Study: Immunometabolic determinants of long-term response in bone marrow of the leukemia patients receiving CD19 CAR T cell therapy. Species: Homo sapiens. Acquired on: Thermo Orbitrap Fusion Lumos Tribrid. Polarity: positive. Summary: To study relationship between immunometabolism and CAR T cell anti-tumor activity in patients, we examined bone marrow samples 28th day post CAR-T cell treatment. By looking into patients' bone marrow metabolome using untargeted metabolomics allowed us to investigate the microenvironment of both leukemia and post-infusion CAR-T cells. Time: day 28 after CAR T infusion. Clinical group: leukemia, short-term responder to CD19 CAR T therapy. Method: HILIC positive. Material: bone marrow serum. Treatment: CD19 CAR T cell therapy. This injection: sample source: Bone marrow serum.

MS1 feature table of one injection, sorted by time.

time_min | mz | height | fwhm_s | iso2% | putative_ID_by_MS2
0.91 | 392.0488 | 2.5e6 | 2 | - |
0.91 | 185.0522 | 2.3e6 | 2 | - |
0.91 | 138.0550 | 2.1e6 | 2 | - |
0.91 | 139.0627 | 2.1e6 | 2 | - |
0.91 | 352.0563 | 2.1e6 | 2 | - |
0.91 | 445.3677 | 2.1e6 | 4 | - |
0.91 | 447.3830 | 2.1e6 | 3 | - |
0.92 | 324.3262 | 5.5e6 | 2 | - |
0.92 | 583.4139 | 3.4e6 | 3 | - | C40H55O3+
0.92 | 584.4202 | 2.5e6 | 2 | - |
0.93 | 399.2506 | 9.8e6 | 2 | - |
0.93 | 430.2435 | 3.5e6 | 2 | - |
0.95 | 338.3418 | 1.5e7 | 2 | - | C22H44NO+
0.95 | 568.4268 | 2.1e6 | 3 | - |
0.96 | 376.2594 | 9.3e7 | 2 | 3 | C21H34N3O3+
0.96 | 393.2861 | 4.7e7 | 2 | - |
0.96 | 401.3415 | 7.4e6 | 3 | - |
0.96 | 542.4264 | 5.2e6 | 2 | - |
0.96 | 350.3265 | 3.6e6 | 2 | - |
0.96 | 333.3001 | 2.4e6 | 2 | - |
0.96 | 440.3583 | 2.4e6 | 2 | - |
0.96 | 600.4680 | 2.2e6 | 2 | - |
0.96 | 341.3050 | 4.9e7 | 2 | - | C21H41O3+
0.96 | 359.3157 | 4.8e7 | 2 | - | MG 18:0, C21H42O4 [M+H]+
0.96 | 376.3421 | 2.5e7 | 2 | - |
0.96 | 312.1597 | 1.2e7 | 2 | - | C19H22NO3+
0.96 | 484.3843 | 8.2e6 | 2 | - |
0.96 | 426.3427 | 7.9e6 | 2 | - | C21H48NO7+
0.96 | 586.4527 | 6.6e6 | 2 | - |
0.96 | 267.2683 | 4.7e6 | 3 | - |
0.96 | 394.3527 | 3.4e6 | 2 | - |
0.96 | 644.4943 | 2.6e6 | 2 | - |
0.96 | 381.2976 | 2.2e6 | 2 | - |
0.98 | 470.3687 | 1.9e7 | 3 | - | C23H52NO8+
0.98 | 528.4105 | 1.3e7 | 2 | - | C26H58NO9+
0.98 | 357.3001 | 9.6e6 | 2 | - |
0.98 | 630.4788 | 7.4e6 | 2 | - |
0.98 | 265.2527 | 6.7e6 | 2 | - |
0.98 | 339.2894 | 6.1e6 | 2 | - |
0.98 | 374.3265 | 6.0e6 | 2 | - |
0.98 | 688.5204 | 3.3e6 | 2 | - |
0.98 | 438.3791 | 2.6e6 | 2 | - |
0.98 | 790.5877 | 2.1e6 | 3 | - |
0.98 | 286.1440 | 2.1e8 | 2 | 2 | Piperine, C17H19NO3 [M+H]+
0.98 | 313.2740 | 2.0e7 | 2 | - | C19H37O3+
0.98 | 331.2844 | 1.8e7 | 2 | - |
0.98 | 572.4369 | 1.4e7 | 2 | - |
0.98 | 412.3271 | 1.4e7 | 2 | - | C20H46NO7+
0.98 | 348.3109 | 7.7e6 | 2 | - |
0.98 | 674.5048 | 7.4e6 | 3 | - |
0.98 | 732.5465 | 4.4e6 | 2 | - |
0.98 | 466.4255 | 4.0e6 | 2 | - |
0.98 | 201.0546 | 3.0e6 | 2 | - |
0.98 | 96.0444 | 3.0e6 | 3 | - |
0.98 | 134.0600 | 2.8e6 | 3 | - |
0.98 | 535.4002 | 2.6e6 | 2 | - |
0.98 | 324.1155 | 2.6e6 | 2 | - |
0.98 | 383.3157 | 2.2e6 | 2 | - |
0.98 | 455.3453 | 2.1e6 | 2 | - |
0.99 | 355.2843 | 7.0e7 | 2 | - |
0.99 | 514.3949 | 1.9e7 | 2 | - |
0.99 | 390.3215 | 1.7e7 | 2 | - | C21H44NO5+
0.99 | 373.2948 | 1.6e7 | 2 | - | C21H41O5+
0.99 | 616.4630 | 1.1e7 | 2 | - |
0.99 | 477.3583 | 9.8e6 | 2 | - |
0.99 | 506.3794 | 5.7e6 | 2 | - |
0.99 | 557.4130 | 4.8e6 | 2 | - |
0.99 | 776.5726 | 3.9e6 | 2 | - |
0.99 | 326.3056 | 3.5e6 | 2 | - |
0.99 | 407.3885 | 2.7e6 | 2 | - |
0.99 | 125.1073 | 2.4e6 | 6 | - |
1.00 | 299.1393 | 8.2e7 | 2 | - |
1.00 | 368.0874 | 3.8e7 | 2 | - | Pantoprazole sulfide, C16H15F2N3O3S [M+H]+
1.00 | 585.2701 | 3.5e7 | 2 | - |
1.00 | 456.3531 | 1.9e7 | 3 | - | C22H50NO8+
1.00 | 499.3715 | 1.8e7 | 2 | - |
1.00 | 283.1078 | 1.8e7 | 2 | - | C16H15N2O3+
1.00 | 558.4208 | 1.6e7 | 2 | - |
1.00 | 398.3113 | 1.4e7 | 2 | - |
1.00 | 584.2630 | 1.4e7 | 2 | - |
1.00 | 528.3925 | 9.8e6 | 2 | - |
1.00 | 660.4891 | 9.0e6 | 2 | - |
1.00 | 718.5309 | 6.5e6 | 2 | - |
1.00 | 581.2394 | 5.2e6 | 2 | - |
1.00 | 353.2684 | 4.5e6 | 2 | - |
1.00 | 561.4869 | 4.5e6 | 3 | - |
1.00 | 163.1481 | 3.9e6 | 3 | - |
1.00 | 579.9282 | 3.4e6 | 2 | - |
1.00 | 315.1341 | 2.7e6 | 3 | - |
1.00 | 462.3374 | 2.7e6 | 2 | - |
1.00 | 484.3487 | 2.1e6 | 3 | - |
1.01 | 415.2116 | 8.4e7 | 2 | - |
1.01 | 400.0774 | 5.5e7 | 2 | - |
1.01 | 432.2381 | 3.3e7 | 2 | - |
1.01 | 521.3845 | 2.2e7 | 2 | - |
1.01 | 470.3504 | 2.0e7 | 2 | - |
1.01 | 500.3788 | 1.8e7 | 2 | - |
1.01 | 572.4185 | 1.4e7 | 2 | - |
1.01 | 602.4470 | 1.3e7 | 2 | - |
1.01 | 550.4057 | 1.2e7 | 3 | - |
1.01 | 119.0855 | 1.0e7 | 3 | - |
1.01 | 199.1692 | 8.2e6 | 2 | - |
1.01 | 601.4398 | 7.8e6 | 2 | - |
1.01 | 441.3297 | 7.0e6 | 2 | - |
1.01 | 181.1587 | 5.7e6 | 2 | - |
1.01 | 762.5566 | 5.5e6 | 2 | - |
1.01 | 281.1383 | 4.5e6 | 2 | - |
1.01 | 135.0804 | 4.1e6 | 2 | - |
1.01 | 340.2695 | 3.7e6 | 2 | - |
1.01 | 652.4734 | 3.3e6 | 2 | - |
1.01 | 179.1431 | 2.4e6 | 3 | - |
1.01 | 551.4664 | 2.0e6 | 3 | - |
1.02 | 492.3637 | 2.8e7 | 2 | - |
1.02 | 543.3978 | 2.7e7 | 2 | - |
1.02 | 463.3428 | 2.2e7 | 2 | - |
1.02 | 594.4320 | 1.7e7 | 2 | - |
1.02 | 442.3373 | 1.5e7 | 2 | - |
1.02 | 575.4668 | 1.1e7 | 3 | - |
1.02 | 646.4725 | 8.8e6 | 2 | - |
1.02 | 623.4524 | 7.1e6 | 2 | - |
1.02 | 704.5152 | 6.1e6 | 2 | - |
1.02 | 557.4563 | 5.9e6 | 2 | - |
1.02 | 403.3572 | 4.8e6 | 3 | - |
1.02 | 200.0740 | 4.4e6 | 2 | - |
1.02 | 91.0542 | 4.1e6 | 3 | - |
1.02 | 592.4934 | 3.3e6 | 2 | - |
1.02 | 118.0651 | 3.2e6 | 3 | - |
1.02 | 523.4352 | 2.8e6 | 3 | - |
1.02 | 95.0855 | 2.7e6 | 5 | - |
1.02 | 387.1630 | 2.1e6 | 2 | - |
1.03 | 701.3367 | 8.0e7 | 2 | - | C37H43F2N8O4+
1.03 | 240.1807 | 6.0e7 | 2 | - |
1.03 | 536.3899 | 3.2e7 | 2 | - |
1.03 | 279.2319 | 3.2e7 | 3 | - | C18H31O2+
1.03 | 485.3558 | 3.2e7 | 2 | - |
1.03 | 514.3768 | 3.0e7 | 3 | - |
1.03 | 587.4241 | 2.8e7 | 2 | - |
1.03 | 565.4108 | 2.6e7 | 2 | - |
1.03 | 281.2475 | 2.5e7 | 2 | - | C18H33O2+
1.03 | 299.2583 | 2.2e7 | 2 | - |
1.03 | 456.3352 | 1.9e7 | 2 | - |
1.03 | 577.4824 | 1.5e7 | 3 | - |
1.03 | 263.2371 | 1.1e7 | 3 | - |
1.03 | 384.2957 | 1.1e7 | 2 | - |
1.03 | 297.2426 | 6.6e6 | 2 | - |
1.03 | 253.2526 | 5.7e6 | 2 | - |
1.03 | 317.2687 | 5.1e6 | 2 | - |
1.03 | 405.3729 | 4.5e6 | 4 | - |
1.03 | 277.2163 | 4.5e6 | 3 | - |
1.03 | 228.1960 | 4.5e6 | 2 | - |
1.03 | 748.5410 | 4.3e6 | 2 | - |
1.03 | 245.2265 | 3.3e6 | 3 | - |
1.03 | 449.3626 | 3.2e6 | 3 | - |
1.03 | 454.8295 | 3.1e6 | 2 | - |
1.03 | 528.3754 | 2.2e6 | 2 | - |
1.03 | 109.1012 | 2.1e6 | 2 | - |
1.04 | 254.0595 | 1.6e8 | 2 | - | C10H12N3O3S+
1.04 | 507.3690 | 3.0e7 | 2 | - |
1.04 | 529.3820 | 2.7e7 | 2 | - |
1.04 | 580.4163 | 2.3e7 | 2 | - |
1.04 | 469.3887 | 1.4e7 | 2 | - |
1.04 | 428.3219 | 1.3e7 | 2 | - |
1.04 | 595.4928 | 6.8e6 | 2 | - |
1.04 | 521.4199 | 3.9e6 | 3 | - |
1.04 | 579.4973 | 3.9e6 | 3 | - |
1.04 | 503.4094 | 2.9e6 | 2 | - |
1.04 | 470.3333 | 2.5e6 | 2 | - |
1.05 | 574.4153 | 4.8e6 | 2 | - |
1.06 | 758.5691 | 1.1e8 | 2 | - | PC 34:2, C42H80NO8P [M+H]+
1.06 | 782.5691 | 6.8e7 | 2 | - |
1.06 | 784.5831 | 3.8e7 | 2 | - |
1.06 | 786.5994 | 3.2e7 | 2 | 12 | PC 36:2, C44H84NO8P [M+H]+
1.06 | 732.5536 | 7.2e6 | 2 | - |
1.06 | 756.5534 | 7.0e6 | 3 | - | PC 34:3, C42H78NO8P [M+H]+
1.06 | 780.5534 | 4.5e6 | 3 | - | C42H80NNaO8P+
1.07 | 742.5754 | 2.4e6 | 2 | - |
1.08 | 235.1809 | 6.8e9 | 3 | 1 | C14H23N2O+
1.08 | 86.0963 | 9.2e7 | 3 | - | C5H12N+
1.08 | 236.1779 | 3.2e7 | 3 | - |
1.08 | 234.6864 | 3.3e6 | 2 | - |
1.08 | 469.3539 | 2.2e6 | 2 | - |
1.09 | 178.2901 | 1.2e7 | 2 | - |
1.09 | 257.1624 | 5.8e6 | 3 | - | C14H22N2NaO+
1.09 | 202.2166 | 2.6e6 | 3 | - |
1.09 | 729.5900 | 2.4e6 | 2 | - | C41H81N2O6P [M+H]+
1.09 | 703.5744 | 1.2e7 | 3 | - |
1.09 | 701.5596 | 9.9e6 | 2 | - | C39H78N2O6P+
1.09 | 675.5438 | 2.6e6 | 2 | - | C37H75N2O6P [M+H]+
1.10 | 74.0600 | 6.3e6 | 3 | - |
1.12 | 125.1073 | 2.4e6 | 12 | - | C7H13N2+
1.12 | 195.0876 | 2.4e6 | 10 | - |
1.12 | 426.3577 | 2.2e6 | 6 | - | C25H48NO4+
1.13 | 75.0440 | 5.5e6 | 9 | - |
1.17 | 786.5992 | 1.3e7 | 7 | - | PC 36:2, C44H84NO8P [M+H]+
1.17 | 178.2873 | 4.2e6 | 3 | - |
1.17 | 296.0703 | 2.4e6 | 3 | - |
1.18 | 386.2748 | 3.4e6 | 3 | - |
1.18 | 263.1502 | 2.9e6 | 5 | - | C13H19N4O2+
1.18 | 100.0756 | 2.7e6 | 2 | - |
1.18 | 430.3010 | 2.5e6 | 3 | - |
1.18 | 342.2486 | 2.4e6 | 4 | - |
1.19 | 756.5533 | 3.8e6 | 7 | - | PC 34:3, C42H78NO8P [M+H]+
1.20 | 184.0733 | 3.8e6 | 6 | - | C5H15NO4P+
1.21 | 524.3708 | 3.3e7 | 5 | 5 | LPC 18:0, C26H54NO7P [M+H]+
1.21 | 544.3397 | 7.8e6 | 4 | - | C26H52NNaO7P+
1.21 | 546.3548 | 3.3e6 | 4 | 16 |
1.21 | 496.3397 | 6.0e7 | 3 | 5 | LPC 16:0, C24H50NO7P [M+H]+
1.21 | 522.3551 | 2.6e7 | 4 | - | LPC 18:1, C26H52NO7P [M+H]+
1.21 | 520.3397 | 2.4e7 | 3 | - | LPC 18:2, C26H50NO7P [M+H]+
1.21 | 74.0600 | 8.1e6 | 7 | - |
1.21 | 328.2331 | 2.5e6 | 4 | - | C14H34NO7+
1.21 | 372.2590 | 2.3e6 | 4 | - | C16H38NO8+
1.22 | 178.2896 | 3.7e6 | 2 | - |
1.24 | 122.0963 | 5.4e6 | 4 | - | C8H12N+
1.24 | 83.0603 | 2.7e6 | 4 | - |
1.24 | 316.2120 | 2.5e6 | 3 | - | C16H30NO5+
1.26 | 100.0756 | 1.1e7 | 5 | - |
1.29 | 137.0709 | 3.9e6 | 3 | - | C7H9N2O+
1.30 | 299.1392 | 4.6e7 | 3 | 1 | C17H19N2O3+
1.30 | 585.2703 | 2.2e7 | 3 | 7 |
1.30 | 584.2630 | 4.9e6 | 3 | - |
1.31 | 100.0756 | 1.2e7 | 2 | - |
1.31 | 122.0964 | 8.3e6 | 18 | - | C8H12N+
1.31 | 283.1078 | 5.7e6 | 3 | - | C16H15N2O3+
1.31 | 581.2394 | 2.5e6 | 3 | 14 |
1.33 | 281.2476 | 9.6e6 | 5 | - |
1.33 | 299.2583 | 7.6e6 | 5 | - |
1.33 | 253.2527 | 2.3e6 | 5 | - | C17H33O+
1.33 | 317.2688 | 2.2e6 | 5 | - | C18H37O4+
1.34 | 296.0702 | 1.9e7 | 3 | 4 | Acetyl-sulfamethoxazole, C12H13N3O4S [M+H]+
1.34 | 86.0963 | 3.4e6 | 6 | - | C5H12N+
1.34 | 559.4723 | 2.7e6 | 5 | - |
1.34 | 612.5195 | 2.4e6 | 5 | - |
1.35 | 100.0757 | 1.4e7 | 5 | - |
1.35 | 575.4669 | 4.3e6 | 6 | - | C36H63O5+
1.35 | 595.4932 | 4.2e6 | 5 | - |
1.35 | 263.2371 | 4.1e6 | 6 | - | C18H31O+
1.35 | 435.3470 | 2.8e6 | 4 | - | C27H47O4+
1.35 | 405.3729 | 2.6e6 | 6 | - | C27H49O2+
1.35 | 579.4972 | 2.0e6 | 6 | - |
1.36 | 279.2319 | 1.9e7 | 5 | 1 |
1.36 | 469.3887 | 1.1e7 | 3 | - | C28H53O5+
1.36 | 251.2006 | 3.9e6 | 4 | - | C16H27O2+
1.36 | 297.2427 | 3.7e6 | 5 | - |
1.36 | 467.3731 | 3.4e6 | 4 | - | C28H51O5+
1.36 | 277.2163 | 3.2e6 | 6 | - | C18H29O2+
1.36 | 433.3677 | 2.4e6 | 3 | - |
1.36 | 391.3572 | 2.4e6 | 6 | - |
1.37 | 403.3572 | 2.2e6 | 6 | - |
1.38 | 577.4824 | 7.0e6 | 6 | - |
1.38 | 593.4774 | 2.4e6 | 5 | - |
1.38 | 465.3572 | 2.3e6 | 5 | - |
1.38 | 386.2749 | 2.4e6 | 4 | - |
1.39 | 539.4305 | 3.2e6 | 3 | - |
1.39 | 503.4093 | 2.8e6 | 4 | - |
1.40 | 521.4198 | 1.2e7 | 3 | - |
1.40 | 430.3010 | 3.3e6 | 3 | - | C19H44NO9+
1.40 | 519.4042 | 2.5e6 | 6 | - |
1.40 | 379.2843 | 2.1e6 | 2 | - |
1.41 | 328.2330 | 4.0e6 | 2 | - | C14H34NO7+
1.41 | 130.0651 | 2.6e6 | 6 | - | C9H8N+
1.41 | 311.2065 | 2.3e6 | 3 | - |
1.41 | 523.4346 | 2.2e6 | 5 | - |
1.42 | 474.3271 | 3.8e6 | 2 | - | C21H48NO10+
1.42 | 146.0600 | 2.2e6 | 15 | - | C9H8NO+
1.42 | 124.0869 | 2.2e6 | 15 | - |
1.43 | 372.2591 | 4.6e6 | 3 | - | C16H38NO8+
1.43 | 518.3534 | 2.1e6 | 2 | - |
1.44 | 300.1014 | 5.0e6 | 2 | - | C12H18N3O4S+
1.45 | 175.0866 | 6.0e6 | 2 | - | C10H11N2O+
1.45 | 416.2856 | 3.8e6 | 2 | - | C18H42NO9+
1.45 | 253.1646 | 2.9e6 | 2 | - | C11H25O6+
1.46 | 100.0756 | 2.7e7 | 6 | - |
1.48 | 216.0689 | 4.7e6 | 2 | - | C9H14NO3S+
1.48 | 314.2176 | 2.1e6 | 3 | - | C13H32NO7+
1.49 | 100.0757 | 6.8e7 | 3 | - |
1.50 | 226.1804 | 2.2e6 | 7 | - | C13H24NO2+
1.51 | 125.1073 | 7.1e6 | 2 | - | C7H13N2+
1.52 | 123.0552 | 2.4e6 | 4 | - | Nicotinamide, C6H6N2O [M+H]+
1.55 | 195.1227 | 2.1e6 | 23 | 8 |
1.58 | 354.0718 | 1.0e7 | 2 | - | C15H14F2N3O3S+
1.59 | 181.0721 | 1.2e7 | 3 | - |
1.59 | 123.0553 | 7.6e6 | 4 | - | Nicotinamide, C6H6N2O [M+H]+
1.59 | 145.0760 | 3.7e6 | 3 | - | C9H9N2+
1.60 | 122.0964 | 3.4e6 | 4 | - | C8H12N+
1.64 | 125.1073 | 4.0e6 | 7 | - | C7H13N2+
1.66 | 701.5588 | 2.3e6 | 20 | - | C39H78N2O6P+
1.67 | 218.0925 | 8.5e6 | 10 | - | C11H12N3O2+
1.67 | 703.5740 | 3.4e6 | 20 | - |
1.67 | 521.3429 | 2.9e6 | 77 | - |
1.68 | 185.1285 | 1.2e7 | 5 | - | C9H17N2O2+
1.68 | 126.0913 | 2.2e6 | 6 | - | C7H12NO+
1.69 | 83.0603 | 2.4e6 | 22 | - |
1.73 | 74.0964 | 2.1e6 | 5 | - |
1.82 | 291.1454 | 3.3e8 | 16 | 1 |
1.82 | 74.0964 | 2.3e6 | 4 | - |
1.85 | 122.0964 | 4.9e6 | 14 | - | C8H12N+
1.92 | 122.0964 | 5.0e6 | 4 | - | C8H12N+
1.92 | 130.0651 | 2.3e6 | 9 | - |
1.94 | 130.0651 | 2.0e6 | 3 | - |
1.98 | 153.0659 | 3.9e6 | 15 | - | C7H8N2O2 [M+H]+
1.99 | 192.1594 | 9.3e6 | 15 | - | Triisopropanolamine, C9H21NO3 [M+H]+
2.00 | 191.0816 | 2.2e6 | 18 | - | C10H11N2O2+
2.02 | 221.0922 | 7.9e6 | 27 | - | C11H13N2O3+
2.04 | 74.0964 | 2.5e6 | 14 | - |
2.04 | 210.9931 | 2.4e6 | 80 | - |
2.05 | 269.0994 | 2.7e6 | 36 | - | C17H17OS+
2.06 | 122.0964 | 5.6e6 | 6 | - | C8H12N+
2.13 | 122.0964 | 5.0e6 | 5 | - | C8H12N+
2.14 | 96.0444 | 2.9e7 | 10 | - |
2.14 | 175.0866 | 4.7e6 | 24 | - | C10H11N2O+
2.18 | 96.0445 | 2.6e7 | 2 | - |
2.19 | 192.1594 | 7.7e6 | 7 | - | Triisopropanolamine, C9H21NO3 [M+H]+
2.19 | 122.0964 | 5.6e6 | 4 | - | C8H12N+
2.19 | 137.0458 | 4.0e6 | 8 | - |
2.27 | 122.0964 | 5.5e6 | 11 | - | C8H12N+
2.27 | 137.0457 | 2.5e6 | 3 | - |
2.27 | 83.0603 | 2.2e6 | 9 | - |
2.30 | 125.1073 | 3.3e6 | 39 | - | C7H13N2+
2.33 | 74.0964 | 2.6e6 | 9 | - |
2.38 | 145.0760 | 5.5e6 | 30 | - | C9H9N2+
2.41 | 218.0925 | 1.8e7 | 30 | - | C11H12N3O2+
2.42 | 74.0964 | 2.7e6 | 5 | - |
2.48 | 122.0964 | 5.5e6 | 6 | - | C8H12N+
2.52 | 74.0964 | 3.0e6 | 9 | - |
2.56 | 264.1595 | 6.5e7 | 27 | - | C15H22NO3+
2.56 | 278.1387 | 2.7e6 | 103 | - | C15H20NO4+
2.58 | 532.2514 | 2.1e6 | 115 | - |
2.60 | 265.1628 | 1.1e7 | 26 | - |
2.60 | 122.0964 | 5.6e6 | 10 | - | C8H12N+
2.60 | 252.0197 | 4.7e6 | 82 | - |
2.60 | 125.1073 | 3.3e6 | 7 | - | C7H13N2+
2.61 | 74.0964 | 2.9e6 | 5 | - |
2.62 | 83.0603 | 2.4e6 | 26 | - |
2.67 | 74.0964 | 2.9e6 | 3 | - |
2.70 | 122.0964 | 5.0e6 | 2 | - | C8H12N+
2.75 | 766.5740 | 2.0e6 | 16 | - | PC O-36:5, C44H80NO7P [M+H]+
2.76 | 125.1073 | 2.9e6 | 7 | - | C7H13N2+
2.76 | 192.1594 | 2.9e6 | 11 | - | Triisopropanolamine, C9H21NO3 [M+H]+
2.82 | 122.0964 | 5.4e6 | 8 | - | C8H12N+
2.90 | 125.1073 | 2.7e6 | 6 | - | C7H13N2+
2.94 | 122.0964 | 5.4e6 | 4 | - | C8H12N+
3.02 | 782.5692 | 3.0e7 | 17 | - |
3.02 | 780.5535 | 2.8e6 | 16 | - | C44H78NO8P [M+H]+
3.02 | 83.0603 | 2.1e6 | 8 | - |
3.04 | 74.0964 | 3.3e6 | 23 | - |
3.05 | 102.1277 | 2.3e6 | 7 | - | C6H16N+
3.11 | 125.1073 | 2.8e6 | 5 | - | C7H13N2+
3.13 | 784.5836 | 1.8e7 | 19 | - |
3.13 | 786.5995 | 1.8e7 | 18 | 19 | PC 36:2, C44H84NO8P [M+H]+
3.13 | 122.0964 | 6.3e6 | 10 | - | C8H12N+
3.19 | 122.0964 | 5.5e6 | 2 | - | C8H12N+
3.21 | 760.5826 | 2.3e7 | 20 | 10 | PC 34:1, C42H82NO8P [M+H]+
3.26 | 758.5693 | 6.4e7 | 18 | - | PC 34:2, C42H80NO8P [M+H]+
3.26 | 756.5537 | 3.5e6 | 21 | - | PC 34:3, C42H78NO8P [M+H]+
3.27 | 125.1073 | 2.8e6 | 8 | - | C7H13N2+
3.29 | 83.0603 | 2.2e6 | 11 | - |
3.34 | 122.0964 | 6.0e6 | 10 | - | C8H12N+
3.36 | 83.0603 | 2.3e6 | 4 | - |
3.39 | 732.5537 | 4.8e6 | 16 | 21 |
3.42 | 83.0603 | 2.4e6 | 8 | - |
3.42 | 137.0457 | 2.1e6 | 4 | - |
3.53 | 122.0964 | 5.6e6 | 8 | - | C8H12N+
3.53 | 125.1073 | 3.2e6 | 35 | - | C7H13N2+
3.54 | 83.0603 | 2.5e6 | 14 | - |
3.58 | 399.2507 | 2.2e6 | 171 | - | C18H39O7P [M+H]+
3.61 | 151.0614 | 2.6e6 | 15 | - | C6H7N4O+
3.62 | 269.0881 | 3.3e6 | 13 | - |
3.63 | 137.0458 | 6.3e6 | 16 | - |
3.63 | 122.0964 | 5.2e6 | 4 | - | C8H12N+
3.67 | 210.9931 | 2.4e6 | 39 | - |
3.76 | 83.0603 | 2.3e6 | 11 | - |
3.77 | 252.0197 | 4.4e6 | 38 | - |
3.77 | 102.1277 | 2.7e6 | 55 | - | C6H16N+
3.78 | 269.0994 | 2.5e6 | 39 | - |
3.84 | 114.0663 | 2.5e7 | 3 | - | C4H8N3O+
3.86 | 122.0964 | 5.4e6 | 5 | - | C8H12N+
3.88 | 74.0964 | 5.1e6 | 19 | - |
3.90 | 114.0662 | 1.4e8 | 5 | - | C4H8N3O+
3.96 | 122.0963 | 5.1e6 | 13 | - | C8H12N+
3.96 | 125.1073 | 2.7e6 | 7 | - | C7H13N2+
4.01 | 74.0964 | 4.2e6 | 7 | - |
4.06 | 114.0663 | 6.0e8 | 3 | - | C4H8N3O+
4.07 | 102.1277 | 2.2e6 | 5 | - | C6H16N+
4.08 | 125.1072 | 2.6e6 | 3 | - | C7H13N2+
4.11 | 137.0457 | 3.9e6 | 3 | - |
4.13 | 114.0614 | 4.5e6 | 6 | - |
4.17 | 74.0964 | 4.4e6 | 7 | - |
4.27 | 114.0663 | 8.5e8 | 2 | - | C4H8N3O+
4.28 | 136.0481 | 4.1e6 | 24 | - |
4.29 | 227.1252 | 7.2e7 | 22 | 1 |
4.31 | 114.0662 | 8.9e8 | 5 | - | C4H8N3O+
4.31 | 115.0629 | 1.0e7 | 23 | - |
4.32 | 122.0963 | 5.2e6 | 15 | - | C8H12N+
4.34 | 114.0662 | 6.9e8 | 2 | - | C4H8N3O+
4.40 | 202.1801 | 7.3e6 | 12 | - | 4-Hydroxy-1-(2-hydroxyethyl)-2,2,6,6-tetramethylpiperidine, C11H23NO2 [M+H]+
4.40 | 250.1048 | 5.0e6 | 14 | - |
4.40 | 83.0603 | 2.2e6 | 11 | - |
4.45 | 114.0663 | 9.4e7 | 2 | - | C4H8N3O+
4.46 | 137.0458 | 1.6e8 | 12 | - |
